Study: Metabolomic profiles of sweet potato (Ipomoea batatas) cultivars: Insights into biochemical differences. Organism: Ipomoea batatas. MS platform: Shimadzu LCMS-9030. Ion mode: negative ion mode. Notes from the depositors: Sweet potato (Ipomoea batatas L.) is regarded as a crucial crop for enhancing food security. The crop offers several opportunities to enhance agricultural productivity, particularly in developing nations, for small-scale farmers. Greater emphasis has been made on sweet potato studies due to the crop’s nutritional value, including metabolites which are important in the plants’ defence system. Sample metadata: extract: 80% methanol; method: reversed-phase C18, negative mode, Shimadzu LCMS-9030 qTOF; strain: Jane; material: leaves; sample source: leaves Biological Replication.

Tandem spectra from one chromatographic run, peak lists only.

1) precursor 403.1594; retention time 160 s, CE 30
149.0942 = 79; 179.1085 = 100

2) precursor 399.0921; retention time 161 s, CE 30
135.0438 = 100

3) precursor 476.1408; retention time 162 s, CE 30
136.0384 = 100

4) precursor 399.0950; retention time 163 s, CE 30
179.0340 = 100

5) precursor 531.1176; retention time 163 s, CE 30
229.0172 = 81; 267.0645 = 65; 339.0481 = 100

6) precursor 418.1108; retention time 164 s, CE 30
152.0115 = 100

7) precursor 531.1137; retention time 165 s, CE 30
191.0567 = 71; 339.0513 = 100

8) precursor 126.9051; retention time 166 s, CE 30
126.9038 = 100

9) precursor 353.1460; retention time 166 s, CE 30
135.0450 = 100; 179.0355 = 50; 191.0532 = 46

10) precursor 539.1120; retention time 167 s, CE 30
133.3391 = 18; 241.0027 = 100; 539.1137 = 91

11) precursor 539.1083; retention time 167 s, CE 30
241.0054 = 100; 539.1093 = 39

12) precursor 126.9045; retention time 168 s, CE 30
126.9041 = 100

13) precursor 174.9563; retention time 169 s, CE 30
174.6182 = 100

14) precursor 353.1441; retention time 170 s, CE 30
135.0464 = 38; 179.0362 = 11; 191.0567 = 100

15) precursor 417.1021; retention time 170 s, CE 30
152.0099 = 100; 213.5779 = 66; 417.1065 = 83

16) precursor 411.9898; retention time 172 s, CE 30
323.0022 = 100; 324.0124 = 93; 411.9870 = 64

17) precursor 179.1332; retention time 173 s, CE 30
106.0418 = 5; 107.0495 = 9; 109.0290 = 3
117.0344 = 7; 134.0367 = 95; 135.0447 = 100

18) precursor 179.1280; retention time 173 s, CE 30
106.0413 = 6; 107.0493 = 14; 108.0215 = 5
109.0283 = 4; 117.0340 = 6; 133.0296 = 4
134.0370 = 100; 135.0448 = 97; 135.1150 = 3

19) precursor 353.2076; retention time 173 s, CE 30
127.0391 = 6; 135.0448 = 13; 173.0451 = 9
179.0348 = 5; 191.0560 = 100; 191.1352 = 3

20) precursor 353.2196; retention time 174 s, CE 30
127.0394 = 3; 135.0449 = 14; 173.0448 = 8
179.0346 = 4; 191.0558 = 100

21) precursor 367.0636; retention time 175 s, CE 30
121.0285 = 5; 279.0832 = 100; 323.0730 = 40
367.0640 = 38

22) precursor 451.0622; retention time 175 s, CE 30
173.0448 = 22; 191.0565 = 100

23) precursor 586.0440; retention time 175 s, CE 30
233.9623 = 16; 250.9646 = 14; 291.9670 = 55
292.9770 = 20; 378.0077 = 28; 393.9788 = 32
411.9871 = 36; 424.0106 = 100

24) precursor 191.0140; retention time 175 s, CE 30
108.0210 = 100

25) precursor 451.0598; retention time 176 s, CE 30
173.0456 = 10; 191.0560 = 100

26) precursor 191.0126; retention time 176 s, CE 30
191.0557 = 100

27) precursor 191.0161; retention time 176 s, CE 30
191.0576 = 100

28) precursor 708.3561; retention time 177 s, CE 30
173.0455 = 21; 174.0488 = 7; 179.0345 = 16
180.0378 = 6; 191.0561 = 100; 191.1362 = 4
192.0598 = 31; 353.0885 = 33; 354.0911 = 36

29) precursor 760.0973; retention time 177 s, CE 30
252.2920 = 15; 406.0004 = 36; 407.0078 = 100
408.0155 = 70; 552.0623 = 20; 553.0620 = 34
554.0734 = 24; 598.0677 = 97; 760.0959 = 71

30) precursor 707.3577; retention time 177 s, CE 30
135.0446 = 3; 173.0453 = 25; 179.0345 = 16
191.0559 = 100; 191.1429 = 5; 353.0881 = 50
353.2011 = 3

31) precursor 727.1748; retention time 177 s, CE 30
179.0358 = 11; 191.0563 = 100; 208.1056 = 4
353.0873 = 47; 375.0681 = 20

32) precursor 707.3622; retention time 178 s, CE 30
135.0445 = 3; 173.0453 = 29; 179.0349 = 21
191.0559 = 100; 353.0877 = 55

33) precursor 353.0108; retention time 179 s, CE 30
127.0398 = 4; 135.0447 = 19; 173.0452 = 11
179.0349 = 6; 191.0560 = 100

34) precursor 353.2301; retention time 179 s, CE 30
127.0395 = 4; 135.0448 = 19; 173.0450 = 10
179.0349 = 6; 191.0558 = 100

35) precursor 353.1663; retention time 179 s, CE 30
127.0400 = 4; 135.0448 = 20; 173.0453 = 11
179.0347 = 6; 191.0560 = 100

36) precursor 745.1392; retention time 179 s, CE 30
191.0548 = 6; 353.0854 = 8; 391.0437 = 100
745.1328 = 8

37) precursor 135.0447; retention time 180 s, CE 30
134.0366 = 100; 135.0439 = 27

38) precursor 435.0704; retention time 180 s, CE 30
135.0472 = 7; 173.0446 = 18; 179.0355 = 6
191.0549 = 100

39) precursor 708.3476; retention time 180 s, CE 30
173.0449 = 27; 174.0485 = 7; 179.0347 = 21
180.0378 = 7; 191.0559 = 100; 191.1363 = 3
192.0594 = 25; 353.0881 = 40; 354.0918 = 37

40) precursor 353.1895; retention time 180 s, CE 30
127.0395 = 3; 135.0447 = 20; 173.0453 = 11
179.0349 = 6; 191.0559 = 100

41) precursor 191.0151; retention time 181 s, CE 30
108.0193 = 30; 109.0299 = 52; 127.0391 = 100

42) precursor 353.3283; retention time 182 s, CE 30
127.0395 = 4; 135.0447 = 19; 173.0452 = 11
179.0347 = 7; 191.0559 = 100

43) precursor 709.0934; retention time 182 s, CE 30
135.0438 = 4; 161.0241 = 3; 173.0452 = 30
174.0488 = 12; 175.0491 = 8; 179.0343 = 21
180.0381 = 10; 181.0392 = 4; 191.0560 = 100
191.1402 = 4; 192.0589 = 33; 193.0604 = 21
353.0891 = 33; 354.0918 = 28; 355.0944 = 34

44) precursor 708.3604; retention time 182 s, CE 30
173.0452 = 36; 174.0484 = 9; 179.0345 = 22
180.0384 = 8; 191.0558 = 100; 191.1334 = 3
192.0595 = 28; 353.0880 = 34; 354.0911 = 38

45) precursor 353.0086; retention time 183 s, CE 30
127.0395 = 4; 135.0447 = 20; 173.0453 = 12
179.0348 = 6; 191.0559 = 100

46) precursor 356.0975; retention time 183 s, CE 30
135.0464 = 31; 174.0464 = 23; 175.0518 = 25
191.0565 = 60; 192.0591 = 57; 193.0606 = 100
194.0624 = 36

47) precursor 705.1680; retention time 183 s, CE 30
155.0346 = 14; 173.0454 = 92; 191.0572 = 100
215.0569 = 62; 351.0714 = 85; 353.0900 = 43

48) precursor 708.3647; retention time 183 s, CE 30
173.0450 = 28; 174.0488 = 8; 179.0348 = 19
180.0384 = 6; 191.0559 = 100; 192.0594 = 28
353.0883 = 35; 354.0919 = 34

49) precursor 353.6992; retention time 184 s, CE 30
127.0392 = 6; 134.0325 = 3; 135.0445 = 19
136.0482 = 15; 162.0262 = 3; 173.0453 = 12
174.0479 = 11; 179.0362 = 4; 180.0379 = 6
191.0559 = 100; 191.1360 = 6; 192.0593 = 88

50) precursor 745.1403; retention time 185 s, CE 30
191.0567 = 10; 375.0674 = 6; 391.0431 = 100

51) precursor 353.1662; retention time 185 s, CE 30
127.0398 = 4; 135.0448 = 20; 173.0451 = 11
179.0348 = 6; 191.0559 = 100
